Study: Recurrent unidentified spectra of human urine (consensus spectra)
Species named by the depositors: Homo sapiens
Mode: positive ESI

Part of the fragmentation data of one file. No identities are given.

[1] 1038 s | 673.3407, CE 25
strong (>30%): 673.3403

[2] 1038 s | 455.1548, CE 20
strong (>30%): 151.0758
medium (5-30%): 279.1235 279.1577
weak (<5%): 178.2250 262.1162

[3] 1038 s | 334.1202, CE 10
strong (>30%): 334.1201
weak (<5%): 235.0492 288.1424 293.0451 310.0600 311.1166 316.1372

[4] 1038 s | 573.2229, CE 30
strong (>30%): 245.0700 287.0806 397.1899
medium (5-30%): 227.0594 263.0804 315.0759 343.0700 385.1171 397.2561 403.1261

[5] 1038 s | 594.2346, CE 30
strong (>30%): 280.0857 281.0937 299.1043 324.0759
medium (5-30%): 210.0074 215.0340 240.0670 278.0702 282.0777 448.2249

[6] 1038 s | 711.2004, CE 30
strong (>30%): 245.0699 415.1642 443.1383
medium (5-30%): 227.0590 263.0804
weak (<5%): 171.0813 268.0854

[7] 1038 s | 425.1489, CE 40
strong (>30%): 211.0644
medium (5-30%): 193.0538 227.0593 229.0750 245.0700 249.1462 255.0544
weak (<5%): 234.0806 237.0439 263.0808

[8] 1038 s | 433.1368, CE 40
strong (>30%): 158.9953 174.9902 189.0058 245.0322 263.0427
medium (5-30%): 156.9796 170.9952 177.0059 199.0266 227.0216

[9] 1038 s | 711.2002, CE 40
strong (>30%): 245.0699
medium (5-30%): 227.0593 263.0804 415.1647
weak (<5%): 259.0855 268.0859

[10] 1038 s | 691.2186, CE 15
strong (>30%): 377.0913 437.1124
medium (5-30%): 333.1012 367.0607 385.0712 419.1019 427.0817 497.1755 515.1861
weak (<5%): 237.1024

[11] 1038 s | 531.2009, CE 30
strong (>30%): 277.0949
weak (<5%): 278.0986

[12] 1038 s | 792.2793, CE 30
strong (>30%): 265.1216 283.1322 350.1743
medium (5-30%): 301.1428 309.1114 327.1219 333.1479 351.1576 389.2106 407.2210

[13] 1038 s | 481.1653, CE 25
strong (>30%): 481.1651
medium (5-30%): 194.0967 237.1025 245.0700 263.0804 463.1547
weak (<5%): 227.0595 305.1003 361.1138 463.1212

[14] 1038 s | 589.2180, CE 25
strong (>30%): 401.1127
medium (5-30%): 243.0910 267.0911 285.1014 341.0916 413.1855
weak (<5%): 261.1017 313.0960 395.2111 419.1230

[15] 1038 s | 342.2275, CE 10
strong (>30%): 342.2274
weak (<5%): 167.1063 301.0731 301.1410

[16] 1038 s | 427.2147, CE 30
strong (>30%): 207.1131 427.2143
weak (<5%): 251.1259

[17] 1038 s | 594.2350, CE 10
strong (>30%): 550.2444 594.2344
medium (5-30%): 492.2148 551.2480
weak (<5%): 280.0853 324.0758 491.2069 493.2180 553.1168 577.2316

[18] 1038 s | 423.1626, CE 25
strong (>30%): 423.1625
weak (<5%): 187.1113 246.1485 247.0947 247.1304 365.1571

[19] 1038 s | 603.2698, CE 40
strong (>30%): 245.0700
medium (5-30%): 180.1020 227.0595 263.0805 415.1642
weak (<5%): 181.1055 268.0864 281.1051

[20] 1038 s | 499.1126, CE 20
strong (>30%): 341.0910
medium (5-30%): 323.0794 364.1070
weak (<5%): 323.1832 355.1069 383.1024 385.1175 499.1143

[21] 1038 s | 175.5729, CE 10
strong (>30%): 164.0648 173.0702
medium (5-30%): 83.0850 97.1007 152.0466
weak (<5%): 55.0536 130.0648 134.0598 151.9919 161.0520

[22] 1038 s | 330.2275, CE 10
strong (>30%): 330.2275
medium (5-30%): 309.1120 318.1173
weak (<5%): 265.9029 266.1060 284.1167 289.1223 310.1136 319.1196 327.1227

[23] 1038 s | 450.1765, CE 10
strong (>30%): 450.1761
weak (<5%): 274.1440

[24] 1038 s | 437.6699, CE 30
strong (>30%): 147.0760 265.1221 283.1327 296.0697
medium (5-30%): 97.1008 130.0495 198.0217 228.0939 318.0517 350.1749

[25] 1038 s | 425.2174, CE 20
strong (>30%): 130.0481 271.1641
medium (5-30%): 125.0942 129.0640 147.0747 249.1088 254.1375 290.1377 350.1745 425.2144

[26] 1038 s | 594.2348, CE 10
strong (>30%): 550.2447 594.2346
medium (5-30%): 324.0759 492.2146 551.2483
weak (<5%): 280.0859 383.1128 493.2181

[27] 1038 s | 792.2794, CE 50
strong (>30%): 116.0010 134.0116 198.0793 224.0950 265.1216 283.1322
medium (5-30%): 142.0167 160.0272 216.0899 242.1055

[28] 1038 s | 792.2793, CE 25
strong (>30%): 265.1216 283.1323 309.1115 327.1220 350.1745 442.1642 579.2697
medium (5-30%): 474.2631 491.2900 535.2796

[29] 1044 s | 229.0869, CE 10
strong (>30%): 165.0883 229.0869
medium (5-30%): 186.9560
weak (<5%): 163.0023 163.9647 186.9808 193.1221 211.1329 212.1281 224.0229

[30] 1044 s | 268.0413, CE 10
strong (>30%): 240.0458 244.8856 268.0408
medium (5-30%): 178.2264 226.0187 227.0165 245.0694 250.1431 262.8938
weak (<5%): 222.0364

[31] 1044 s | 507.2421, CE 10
strong (>30%): 507.2419
weak (<5%): 61.9511 164.8367 178.2243 215.2660 274.3311 326.1731 331.1185 331.2084 495.9895

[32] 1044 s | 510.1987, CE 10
strong (>30%): 510.1982
weak (<5%): 76.9710 114.1210 198.1929 267.3033 296.9777 366.1722 399.7374 421.7080 469.0647

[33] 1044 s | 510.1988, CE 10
strong (>30%): 510.1984
weak (<5%): 80.0385 127.0861 141.1798 243.2369 252.8628 253.2018 344.2244 434.2697 450.0549

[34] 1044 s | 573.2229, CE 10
strong (>30%): 573.2222
weak (<5%): 55.9025 142.8618 325.1331 374.2017 397.1913 398.7183 425.5219 455.0767 473.0770

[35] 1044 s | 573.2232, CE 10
strong (>30%): 573.2228
weak (<5%): 177.8109 262.9237 263.2340 287.2469 300.1514 331.0500 355.0587 397.1888 421.1031

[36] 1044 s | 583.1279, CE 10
strong (>30%): 462.1109 523.0954 541.1060 583.1277
medium (5-30%): 178.2263 287.0576 287.0921 367.0505 390.4276 542.0672

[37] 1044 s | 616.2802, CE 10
strong (>30%): 204.0871
medium (5-30%): 616.2789
weak (<5%): 67.9493 111.0832 121.1317 221.7456 222.0978 328.3617 463.9450 513.3103

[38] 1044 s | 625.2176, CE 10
strong (>30%): 437.1129
medium (5-30%): 377.0913 437.1451 625.2192
weak (<5%): 178.2276 239.1640 449.1864 469.1668 506.7426 613.9408

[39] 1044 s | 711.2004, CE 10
strong (>30%): 415.1646
medium (5-30%): 523.0963 541.1064 711.1978
weak (<5%): 391.3170 517.1965 589.6124 641.6431 672.8622 685.6162

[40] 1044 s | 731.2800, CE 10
strong (>30%): 731.2795
medium (5-30%): 555.2474 561.1489
weak (<5%): 376.9629 385.1472 403.0894 403.4482 527.2481 565.5602 712.8617

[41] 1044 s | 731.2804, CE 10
strong (>30%): 731.2791
medium (5-30%): 403.0902 555.2454
weak (<5%): 51.0053 103.9726 168.0456 311.3701 368.8308 475.8234 561.1514

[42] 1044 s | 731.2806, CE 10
strong (>30%): 731.2800
medium (5-30%): 178.2261 555.2490
weak (<5%): 141.8206 160.9496 396.1439 437.1332 448.4006 489.0539 637.3846

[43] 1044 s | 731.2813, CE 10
strong (>30%): 731.2806
medium (5-30%): 197.7938 290.1429 403.0914 526.7056 555.2491
weak (<5%): 55.9088 120.8363 129.0249 233.1077

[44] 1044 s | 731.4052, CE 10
strong (>30%): 731.4055
medium (5-30%): 64.8964 71.0933 82.9223 96.9549 115.0980 178.2259 414.7270 510.9505 599.0369

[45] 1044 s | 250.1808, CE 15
strong (>30%): 58.0654 250.1788
medium (5-30%): 226.9274 226.9546 227.0598 227.0960 227.9259 232.0973 245.0695 245.1064

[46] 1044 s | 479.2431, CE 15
strong (>30%): 479.2419
medium (5-30%): 303.0849 303.1202 303.1700
weak (<5%): 192.2045 201.0063 329.6678 340.1743 348.7290 355.2306

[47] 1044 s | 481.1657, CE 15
strong (>30%): 481.1655
weak (<5%): 217.1023 237.1033 304.1548 305.1013 305.1572 305.1881 361.1137 421.1357 463.1222

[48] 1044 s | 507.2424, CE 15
strong (>30%): 507.2421
medium (5-30%): 331.1163 331.2100 427.1612
weak (<5%): 178.2283 273.9169 313.0942 331.0113 342.3081 367.7547

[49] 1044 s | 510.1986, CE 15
strong (>30%): 510.1986
weak (<5%): 53.9610 210.1346 216.0606 248.1327 377.7884 389.1451 469.0640 489.1200 491.4591

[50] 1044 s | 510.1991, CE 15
strong (>30%): 510.1987
weak (<5%): 60.0145 85.9151 127.0600 199.8961 220.8373 336.0471 462.0683 469.0664

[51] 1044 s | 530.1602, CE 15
strong (>30%): 530.1597
medium (5-30%): 277.0950
weak (<5%): 101.9594 162.8663 180.7915 232.1068 237.1012 253.0802 354.0870 485.3393

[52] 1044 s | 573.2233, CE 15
strong (>30%): 573.2220
medium (5-30%): 287.0798 397.1901 403.0930 421.1031 555.2105
weak (<5%): 181.9511 280.8061 343.0696 361.0805

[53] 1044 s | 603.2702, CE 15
strong (>30%): 415.1648
weak (<5%): 141.0372 306.1879 307.0616 308.0368 458.1174 482.2234 491.0636 495.4175 534.4750

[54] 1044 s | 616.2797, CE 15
strong (>30%): 204.0871
weak (<5%): 114.0661 126.0552 183.1203 186.0762 222.0981 342.1078 540.0682 561.3116 593.2765

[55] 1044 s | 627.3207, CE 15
strong (>30%): 627.3205
weak (<5%): 134.9859 314.0695 378.0938 400.8189 438.1174 439.1181 444.7091 533.8903 617.6091

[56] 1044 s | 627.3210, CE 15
strong (>30%): 627.3207
medium (5-30%): 256.2650 276.0498 354.0060 404.2759 437.1105 439.1242 451.1328 457.1344 552.0429

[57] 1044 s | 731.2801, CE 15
strong (>30%): 403.1279 555.2475 731.2797
medium (5-30%): 385.1164 403.0904 445.1385 471.1172 543.1389 561.1497 713.2679

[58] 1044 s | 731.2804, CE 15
strong (>30%): 403.1279 555.2473 561.1467 731.2783
medium (5-30%): 110.8878 385.1171 403.0905 445.1390 471.1174 543.1397

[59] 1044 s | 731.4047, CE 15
strong (>30%): 731.4044
medium (5-30%): 72.0007 148.9922 166.8914 217.8953 283.7553 337.7989 466.4058 519.3253 599.6719

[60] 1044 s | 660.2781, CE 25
strong (>30%): 176.0710
medium (5-30%): 291.1711 309.1807 352.1030 484.2452
weak (<5%): 126.0914 178.2272 184.0974 359.1620 440.1421
